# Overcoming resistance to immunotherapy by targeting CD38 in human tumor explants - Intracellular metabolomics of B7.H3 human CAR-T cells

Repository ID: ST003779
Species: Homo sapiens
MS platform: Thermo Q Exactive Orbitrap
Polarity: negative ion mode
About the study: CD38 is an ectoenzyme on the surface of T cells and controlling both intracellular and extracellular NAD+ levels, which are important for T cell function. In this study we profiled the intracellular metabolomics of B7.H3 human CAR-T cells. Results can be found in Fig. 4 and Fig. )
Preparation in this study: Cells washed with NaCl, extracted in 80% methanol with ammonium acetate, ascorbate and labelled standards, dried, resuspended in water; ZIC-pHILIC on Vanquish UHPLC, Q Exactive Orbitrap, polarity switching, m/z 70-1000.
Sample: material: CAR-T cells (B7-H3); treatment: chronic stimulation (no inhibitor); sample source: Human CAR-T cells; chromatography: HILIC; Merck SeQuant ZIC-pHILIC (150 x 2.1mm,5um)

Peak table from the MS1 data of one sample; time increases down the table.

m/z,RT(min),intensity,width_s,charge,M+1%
143.915,0.05,1.4e5,8,-,-
107.036,0.25,1.1e6,36,-,-
166.054,0.59,1.5e6,8,-,-
232.924,1.03,4.9e5,13,-,-
125.035,1.03,1.6e5,5,-,-
310.901,1.03,1.6e5,5,-,-
370.868,1.03,1.4e5,22,-,-
118.041,1.17,1.4e6,5,-,-
133.052,1.17,1.3e6,5,-,-
148.051,1.17,1.3e6,5,-,-
157.052,1.17,1.2e6,5,-,-
163.062,1.17,1.1e6,5,-,-
130.041,1.17,1.0e6,5,-,-
175.062,1.17,1.0e6,5,-,-
122.036,1.17,9.8e5,5,-,-
159.067,1.17,9.8e5,5,-,-
134.036,1.17,9.4e5,5,1,9
120.056,1.17,8.8e5,5,-,-
147.067,1.17,8.2e5,5,-,-
136.051,1.17,7.6e5,5,-,-
162.067,1.17,6.9e5,5,-,-
186.078,1.17,6.7e5,5,-,-
200.094,1.17,6.6e5,5,-,-
189.078,1.17,6.0e5,5,-,-
150.067,1.17,5.8e5,5,-,-
198.078,1.17,5.6e5,5,-,-
172.062,1.17,5.1e5,5,-,-
177.078,1.17,5.0e5,5,-,-
202.073,1.17,5.0e5,5,-,-
135.067,1.17,5.0e5,5,-,-
173.083,1.17,4.7e5,5,-,-
119.025,1.17,4.7e5,5,-,-
187.062,1.17,4.6e5,5,-,-
105.045,1.17,4.4e5,5,-,-
216.089,1.17,4.3e5,5,-,-
201.078,1.17,4.2e5,5,-,-
214.073,1.17,4.1e5,5,-,-
160.051,1.17,4.1e5,5,-,-
146.072,1.17,4.1e5,5,-,-
179.057,1.17,4.1e5,5,-,-
